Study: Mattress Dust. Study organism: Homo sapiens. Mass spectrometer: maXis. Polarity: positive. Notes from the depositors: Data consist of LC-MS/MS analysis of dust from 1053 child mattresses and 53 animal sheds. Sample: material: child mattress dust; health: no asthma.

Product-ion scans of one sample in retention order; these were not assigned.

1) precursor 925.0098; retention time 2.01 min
MZ           Relative
=========================
565.963      2.3
789.992      4.8
922.010      100.0
923.013      36.9

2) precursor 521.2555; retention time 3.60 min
MZ           Relative
=========================
227.037      6.5
265.051      7.6
287.069      6.6
289.070      12.8
291.067      4.8
521.255      100.0

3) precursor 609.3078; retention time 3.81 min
MZ           Relative
=========================
609.309      100.0

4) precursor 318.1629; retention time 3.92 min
MZ           Relative
=========================
317.192      100.0
318.193      25.8

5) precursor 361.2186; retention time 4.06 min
MZ           Relative
=========================
303.171      2.9
337.166      3.5
359.185      7.4
359.682      4.3
361.218      100.0

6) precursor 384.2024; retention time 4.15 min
MZ           Relative
=========================
161.060      14.2
381.193      13.6
384.204      100.0

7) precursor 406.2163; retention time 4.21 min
MZ           Relative
=========================
251.081      10.0
303.148      9.9
404.204      15.0
406.213      100.0

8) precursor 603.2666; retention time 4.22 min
MZ           Relative
=========================
209.046      3.7
227.058      40.3
228.061      5.3
245.069      55.8
246.070      6.3
263.079      38.0
264.083      2.3
281.088      2.5
415.163      100.0
416.165      23.9
417.166      5.6
433.173      5.7

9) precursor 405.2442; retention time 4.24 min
MZ           Relative
=========================
277.098      2.7
403.224      7.7
403.714      2.6
405.244      100.0

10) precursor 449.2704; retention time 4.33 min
MZ           Relative
=========================
133.087      8.4
177.113      4.3
409.184      4.3
447.239      11.7
447.735      13.0
449.271      100.0

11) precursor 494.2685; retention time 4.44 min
MZ           Relative
=========================
133.084      8.1
144.076      4.8
177.112      5.4
491.253      5.7
491.760      4.8
492.261      4.3
492.760      6.4
494.268      100.0

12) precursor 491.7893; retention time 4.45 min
MZ           Relative
=========================
133.087      73.4
144.075      100.0
177.112      85.5
349.183      82.9
490.244      81.6

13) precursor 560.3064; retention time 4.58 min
MZ           Relative
=========================
144.076      7.0
435.215      5.1
557.296      6.1
560.307      100.0

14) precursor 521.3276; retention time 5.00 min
MZ           Relative
=========================
519.284      14.5
521.327      100.0

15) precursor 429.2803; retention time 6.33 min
MZ           Relative
=========================
118.084      6.6
146.119      9.1
296.291      8.5
324.327      13.4
387.236      13.1
429.280      100.0

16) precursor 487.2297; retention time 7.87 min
MZ           Relative
=========================
121.061      5.2
365.153      6.6
383.148      5.4
401.166      11.2
419.176      17.4
420.175      6.6
437.189      8.3
487.228      100.0

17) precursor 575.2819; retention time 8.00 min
MZ           Relative
=========================
179.113      5.1
455.337      12.8
495.321      6.2
573.344      5.1
575.281      100.0

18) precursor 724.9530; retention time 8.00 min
MZ           Relative
=========================
121.066      68.3
133.087      100.0
144.075      86.3
147.079      34.3
165.090      48.3
166.091      33.7
177.110      59.9
199.121      37.2
221.134      35.5
247.202      79.1
291.232      42.4
292.238      37.8
407.208      36.0
451.228      67.4
495.252      35.2
724.950      32.8

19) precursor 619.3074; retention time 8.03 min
MZ           Relative
=========================
499.359      5.9
500.365      3.4
539.359      2.4
617.367      23.0
619.308      100.0

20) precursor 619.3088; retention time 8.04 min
MZ           Relative
=========================
133.087      2.3
177.111      1.5
499.359      7.1
500.364      2.6
539.348      2.6
617.364      19.7
619.309      100.0

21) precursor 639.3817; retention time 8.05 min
MZ           Relative
=========================
133.088      8.1
144.076      7.6
147.077      4.6
166.090      5.0
177.111      5.2
247.200      5.8
407.200      5.9
408.197      5.4
451.234      5.0
561.396      100.0
562.401      30.9
563.398      5.2
636.430      18.7
637.270      5.2
639.382      63.6

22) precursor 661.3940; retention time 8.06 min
MZ           Relative
=========================
133.086      6.9
166.086      7.0
291.236      8.0
451.235      6.1
543.382      17.7
544.401      6.7
561.396      61.0
562.395      30.2
563.396      14.4
658.424      9.8
659.337      8.7
661.393      100.0

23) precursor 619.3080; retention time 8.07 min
MZ           Relative
=========================
177.108      2.7
499.356      7.5
500.363      3.2
617.366      29.7
619.309      100.0

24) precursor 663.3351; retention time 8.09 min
MZ           Relative
=========================
133.085      2.8
543.388      7.0
544.390      4.0
561.407      2.1
661.391      11.6
663.333      100.0

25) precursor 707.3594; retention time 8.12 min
MZ           Relative
=========================
177.112      5.9
587.412      3.8
605.419      2.8
606.414      2.5
607.429      4.1
705.428      5.1
707.360      100.0

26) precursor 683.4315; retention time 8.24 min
MZ           Relative
=========================
683.433      100.0

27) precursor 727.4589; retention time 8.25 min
MZ           Relative
=========================
727.459      100.0

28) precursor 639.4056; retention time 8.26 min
MZ           Relative
=========================
553.295      3.5
639.406      100.0

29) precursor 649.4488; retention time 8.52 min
MZ           Relative
=========================
649.448      100.0
649.913      1.4

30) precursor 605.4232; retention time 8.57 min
MZ           Relative
=========================
261.225      4.6
605.423      100.0

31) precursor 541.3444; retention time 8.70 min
MZ           Relative
=========================
133.085      3.9
144.076      5.3
166.092      5.0
177.112      7.1
289.160      3.6
333.185      3.7
340.320      2.8
377.214      4.3
421.243      2.2
541.343      100.0

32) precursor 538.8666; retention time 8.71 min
MZ           Relative
=========================
133.084      83.0
144.076      59.4
166.090      27.6
177.112      100.0
188.099      24.6
221.137      30.2
287.149      38.0
289.161      36.0
331.170      26.4
333.187      65.2
340.320      22.2
377.215      35.2
421.243      30.4

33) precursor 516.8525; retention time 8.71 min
MZ           Relative
=========================
102.068      28.1
124.079      21.9
133.085      100.0
144.078      87.5
166.091      29.9
177.112      58.0
199.092      26.9
289.164      50.0
333.187      50.1
377.214      46.7
413.284      19.6
455.337      29.3

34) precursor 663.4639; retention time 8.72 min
MZ           Relative
=========================
145.119      3.1
663.464      100.0

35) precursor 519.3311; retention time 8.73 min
MZ           Relative
=========================
133.085      3.0
144.075      7.9
162.987      2.3
177.110      4.1
178.987      2.6
232.129      2.3
289.159      2.4
333.189      6.7
334.190      3.5
359.204      2.7
361.199      2.8
375.205      3.4
377.212      2.8
419.212      1.8
439.208      2.0
516.326      2.2
516.819      2.8
517.368      16.7
519.329      100.0

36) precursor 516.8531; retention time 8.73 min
MZ           Relative
=========================
133.086      100.0
144.076      87.1
166.090      45.7
177.112      65.6
188.101      26.7
221.136      53.9
289.164      30.4
333.188      57.4
377.211      74.2
481.259      27.6

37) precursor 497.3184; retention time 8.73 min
MZ           Relative
=========================
133.086      8.5
144.075      6.0
166.087      5.1
177.113      5.5
178.120      2.1
221.138      2.1
333.186      3.8
377.211      3.5
421.234      2.4
427.208      2.1
463.248      2.4
479.245      2.1
481.258      2.8
494.310      3.7
494.815      2.4
497.317      100.0

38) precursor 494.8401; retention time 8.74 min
MZ           Relative
=========================
117.088      21.9
124.080      19.5
133.086      100.0
144.075      81.9
166.087      19.5
177.111      80.5
289.161      24.3
333.185      94.6
334.191      18.2
375.195      25.9
377.215      39.4
378.220      19.7
419.218      23.2
427.210      21.3

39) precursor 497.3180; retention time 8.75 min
MZ           Relative
=========================
133.086      7.2
134.092      2.5
144.077      2.0
166.092      3.7
177.112      6.0
210.114      3.3
221.134      2.6
289.161      2.3
333.186      7.7
334.197      2.0
347.170      2.0
377.215      4.2
419.225      2.2
421.237      3.0
427.212      2.5
435.209      2.1
481.257      4.0
497.316      100.0

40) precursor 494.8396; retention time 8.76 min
MZ           Relative
=========================
133.087      91.9
144.075      97.8
166.089      28.0
177.112      100.0
188.097      31.8
233.076      24.8
289.156      59.5
333.187      84.8
377.216      40.5
419.225      27.3
428.215      25.5
481.266      32.4

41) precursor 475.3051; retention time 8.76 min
MZ           Relative
=========================
133.088      2.5
166.088      4.5
177.111      5.2
188.099      2.5
221.136      2.4
289.161      4.6
333.189      2.9
375.202      2.3
399.261      2.6
419.220      3.1
421.237      2.4
463.243      1.9
472.796      2.3
473.343      22.1
475.305      100.0

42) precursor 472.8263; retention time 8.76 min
MZ           Relative
=========================
133.086      100.0
144.076      49.0
166.087      57.7
175.096      27.7
177.110      50.0
221.140      38.7
289.160      34.4
333.188      84.1
334.187      31.0
375.197      52.6
377.213      88.7
399.270      42.3

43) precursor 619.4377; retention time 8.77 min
MZ           Relative
=========================
619.438      100.0
619.894      2.3

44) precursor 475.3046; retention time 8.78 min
MZ           Relative
=========================
133.085      8.3
144.075      3.4
166.089      3.3
177.111      9.1
178.121      3.3
188.101      2.9
282.285      3.9
289.165      4.9
331.171      4.4
333.190      5.4
357.210      2.8
377.217      4.3
413.284      2.7
419.224      3.1
472.302      4.5
472.791      2.8
473.340      14.5
475.304      100.0

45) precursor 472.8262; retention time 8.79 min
MZ           Relative
=========================
133.087      60.6
166.089      23.9
177.111      100.0
188.106      28.6
221.144      31.6
251.091      27.2
289.160      73.5
290.167      20.9
333.188      36.2
375.188      27.4
377.211      30.2
421.247      23.7
437.232      32.6
463.241      25.0

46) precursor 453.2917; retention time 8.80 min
MZ           Relative
=========================
133.086      5.0
177.113      8.7
289.159      4.5
333.187      5.9
377.208      3.9
450.281      5.2
450.783      4.7
451.282      6.2
453.290      100.0

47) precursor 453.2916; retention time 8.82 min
MZ           Relative
=========================
109.104      4.2
144.075      4.3
221.137      3.9
289.164      6.1
333.187      5.2
450.282      7.9
450.783      4.2
451.289      4.0
453.291      100.0

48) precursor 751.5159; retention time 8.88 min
MZ           Relative
=========================
481.274      1.1
751.517      100.0

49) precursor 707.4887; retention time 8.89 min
MZ           Relative
=========================
283.265      0.6
707.491      100.0

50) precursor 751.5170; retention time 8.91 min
MZ           Relative
=========================
751.516      100.0
751.636      2.8

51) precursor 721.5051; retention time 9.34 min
MZ           Relative
=========================
283.257      3.0
721.505      100.0

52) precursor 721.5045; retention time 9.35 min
MZ           Relative
=========================
177.113      1.6
721.506      100.0

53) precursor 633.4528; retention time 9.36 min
MZ           Relative
=========================
633.453      100.0

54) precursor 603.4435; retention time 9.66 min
MZ           Relative
=========================
603.442      100.0

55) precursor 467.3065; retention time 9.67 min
MZ           Relative
=========================
133.087      17.0
177.113      11.2
437.226      14.0
467.304      100.0

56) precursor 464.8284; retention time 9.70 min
MZ           Relative
=========================
133.085      100.0
289.174      58.2
377.217      72.8
420.219      65.7
427.298      53.0

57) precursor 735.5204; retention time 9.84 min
MZ           Relative
=========================
735.519      100.0

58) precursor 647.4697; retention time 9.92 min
MZ           Relative
=========================
133.084      1.2
647.469      100.0

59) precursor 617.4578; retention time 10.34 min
MZ           Relative
=========================
166.091      1.2
617.458      100.0

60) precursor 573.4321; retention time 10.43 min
MZ           Relative
=========================
571.410      5.5
573.432      100.0

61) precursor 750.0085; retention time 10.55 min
MZ           Relative
=========================
133.085      100.0
144.076      78.3
166.088      36.6
177.112      55.8
188.102      52.2
210.111      38.7
375.195      23.1
377.218      43.4
421.238      35.2
750.007      48.3

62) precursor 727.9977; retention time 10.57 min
MZ           Relative
=========================
133.085      100.0
144.075      87.9
166.089      44.6
177.112      62.8
188.102      38.4
210.110      40.6
221.139      69.7
232.125      35.0
727.988      40.6

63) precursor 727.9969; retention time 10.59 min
MZ           Relative
=========================
133.086      85.3
144.076      90.7
166.089      100.0
177.113      80.5
188.101      35.0
210.114      34.2
375.193      37.8
727.987      37.3
